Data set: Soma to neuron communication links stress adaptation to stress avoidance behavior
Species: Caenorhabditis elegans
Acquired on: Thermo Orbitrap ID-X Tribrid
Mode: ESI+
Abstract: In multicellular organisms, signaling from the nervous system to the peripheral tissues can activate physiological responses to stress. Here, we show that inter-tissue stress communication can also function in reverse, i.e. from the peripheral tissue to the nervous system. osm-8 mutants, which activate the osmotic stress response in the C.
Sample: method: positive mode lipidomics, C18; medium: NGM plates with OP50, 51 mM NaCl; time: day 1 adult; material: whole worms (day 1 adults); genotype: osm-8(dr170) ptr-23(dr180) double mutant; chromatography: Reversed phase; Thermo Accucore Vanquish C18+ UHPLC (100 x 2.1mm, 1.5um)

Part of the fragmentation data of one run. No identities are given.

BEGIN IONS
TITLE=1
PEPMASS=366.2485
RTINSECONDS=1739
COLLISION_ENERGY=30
51.7769 80
59.5899 100
90.9650 78
159.7271 82
END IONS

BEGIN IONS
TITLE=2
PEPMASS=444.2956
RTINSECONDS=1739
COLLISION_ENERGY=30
76.4256 36
85.0257 31
88.1122 100
154.3490 36
164.8996 31
END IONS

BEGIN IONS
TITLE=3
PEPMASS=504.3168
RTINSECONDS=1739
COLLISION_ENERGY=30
74.0967 56
88.1120 100
97.0653 54
99.0435 48
101.0104 38
102.1280 46
113.0593 43
123.0804 51
END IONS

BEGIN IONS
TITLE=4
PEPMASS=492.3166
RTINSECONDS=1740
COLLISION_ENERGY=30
59.0604 80
74.0969 61
88.1119 80
97.0647 62
99.0441 100
123.0799 79
243.1656 64
336.6960 52
END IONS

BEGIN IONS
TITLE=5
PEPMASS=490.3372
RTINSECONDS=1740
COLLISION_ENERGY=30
59.0602 43
63.9643 39
73.9095 45
88.1119 100
99.0434 67
123.0796 51
324.0815 52
END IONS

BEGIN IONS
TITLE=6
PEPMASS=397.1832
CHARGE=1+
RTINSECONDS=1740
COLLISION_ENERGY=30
54.6670 73
96.8057 72
126.2734 70
129.8384 64
209.0778 100
END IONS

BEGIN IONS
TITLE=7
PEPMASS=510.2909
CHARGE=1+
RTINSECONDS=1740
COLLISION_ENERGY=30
59.9688 91
163.1096 92
247.2045 96
321.9775 100
END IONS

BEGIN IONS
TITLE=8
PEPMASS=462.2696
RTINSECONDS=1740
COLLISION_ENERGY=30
88.1121 100
97.0652 52
102.1277 48
109.0645 39
115.0755 36
140.0404 40
266.3110 36
END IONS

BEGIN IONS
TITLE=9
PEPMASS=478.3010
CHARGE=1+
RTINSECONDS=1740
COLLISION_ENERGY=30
59.0603 100
70.9988 57
85.8790 51
95.0853 48
97.0648 53
99.0441 79
113.0602 67
269.1241 58
362.7120 52
END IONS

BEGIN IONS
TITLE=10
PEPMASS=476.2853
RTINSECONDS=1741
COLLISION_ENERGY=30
88.1119 69
107.9998 80
113.0596 80
123.0803 100
397.3350 65
449.1732 51
462.0954 64
END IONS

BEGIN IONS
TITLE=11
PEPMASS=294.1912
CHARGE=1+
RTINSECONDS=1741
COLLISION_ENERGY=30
51.7846 75
100.5818 72
111.1474 61
128.4462 100
190.0730 86
223.4683 71
END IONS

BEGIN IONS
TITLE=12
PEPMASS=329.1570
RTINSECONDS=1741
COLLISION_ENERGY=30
51.8320 93
74.9596 85
137.0584 96
215.4345 97
329.1576 100
END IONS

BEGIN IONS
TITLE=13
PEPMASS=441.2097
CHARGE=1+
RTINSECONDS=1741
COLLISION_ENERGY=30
60.1716 98
105.9671 98
117.5846 93
154.9590 100
END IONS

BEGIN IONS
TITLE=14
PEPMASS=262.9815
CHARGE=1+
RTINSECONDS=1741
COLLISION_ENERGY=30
52.8902 16
70.1979 24
79.5221 18
98.8971 16
104.9921 100
143.0999 20
END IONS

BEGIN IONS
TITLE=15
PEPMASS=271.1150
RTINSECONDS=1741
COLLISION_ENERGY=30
53.1239 71
53.3243 75
54.1442 70
56.4919 68
58.3777 72
61.6268 66
66.9671 64
167.1072 68
197.0760 100
199.6332 69
END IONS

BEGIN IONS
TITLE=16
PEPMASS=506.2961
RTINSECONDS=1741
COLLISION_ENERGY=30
59.0600 52
76.0337 52
88.1120 100
91.8872 42
97.0644 64
99.0439 90
117.0145 49
120.0994 44
142.8603 48
166.9851 44
179.1953 45
END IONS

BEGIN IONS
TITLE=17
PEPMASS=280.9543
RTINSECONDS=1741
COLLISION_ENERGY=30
57.6768 23
62.2870 23
69.3740 22
104.9923 100
193.1194 24
END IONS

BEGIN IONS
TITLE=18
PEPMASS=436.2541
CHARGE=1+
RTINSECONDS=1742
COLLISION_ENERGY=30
74.0964 73
97.0647 100
99.0439 63
123.9785 67
267.0682 58
END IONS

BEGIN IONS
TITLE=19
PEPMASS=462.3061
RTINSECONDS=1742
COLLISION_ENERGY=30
88.1115 100
97.0645 56
99.0450 54
102.1271 62
113.0599 73
161.0432 44
END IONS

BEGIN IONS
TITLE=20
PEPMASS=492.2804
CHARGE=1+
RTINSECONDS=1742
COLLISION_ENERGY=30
88.1117 100
97.0645 76
123.0799 76
305.3395 74
453.3338 71
473.5212 62
END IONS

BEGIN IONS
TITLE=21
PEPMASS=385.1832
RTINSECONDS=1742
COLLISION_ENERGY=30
60.8896 65
97.0640 100
109.0648 95
END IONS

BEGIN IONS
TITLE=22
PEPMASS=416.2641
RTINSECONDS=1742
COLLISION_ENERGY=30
59.0604 49
74.0968 44
88.1121 100
102.1278 45
270.3333 38
316.2181 37
END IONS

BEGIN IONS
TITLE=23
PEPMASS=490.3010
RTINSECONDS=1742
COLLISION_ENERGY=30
88.1121 100
97.0642 46
119.8613 32
454.8836 36
END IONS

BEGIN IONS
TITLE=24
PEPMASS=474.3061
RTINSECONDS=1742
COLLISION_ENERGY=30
59.0603 71
88.1122 100
89.9323 42
302.8014 54
END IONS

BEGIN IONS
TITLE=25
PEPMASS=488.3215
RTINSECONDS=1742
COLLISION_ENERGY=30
88.1120 100
102.1277 32
379.8820 28
403.8277 30
END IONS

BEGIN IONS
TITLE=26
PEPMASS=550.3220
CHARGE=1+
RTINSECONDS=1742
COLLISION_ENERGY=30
74.0960 78
99.0436 100
307.3738 72
434.7607 70
END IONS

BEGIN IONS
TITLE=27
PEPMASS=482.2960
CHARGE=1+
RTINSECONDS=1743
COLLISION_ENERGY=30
53.9737 73
73.0782 86
99.0439 91
320.3205 86
339.7022 87
442.3649 100
END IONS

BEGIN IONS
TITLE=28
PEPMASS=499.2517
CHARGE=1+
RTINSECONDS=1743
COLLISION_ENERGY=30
61.0909 92
383.5861 100
421.7124 89
END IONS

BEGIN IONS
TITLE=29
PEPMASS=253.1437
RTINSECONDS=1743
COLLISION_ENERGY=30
53.5790 67
92.1936 77
92.8623 79
96.5784 71
115.0753 86
126.3469 83
253.1429 100
END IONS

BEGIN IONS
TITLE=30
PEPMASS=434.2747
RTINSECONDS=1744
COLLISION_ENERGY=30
52.3228 42
56.7860 38
74.0965 100
77.8499 46
88.1120 99
99.0441 41
END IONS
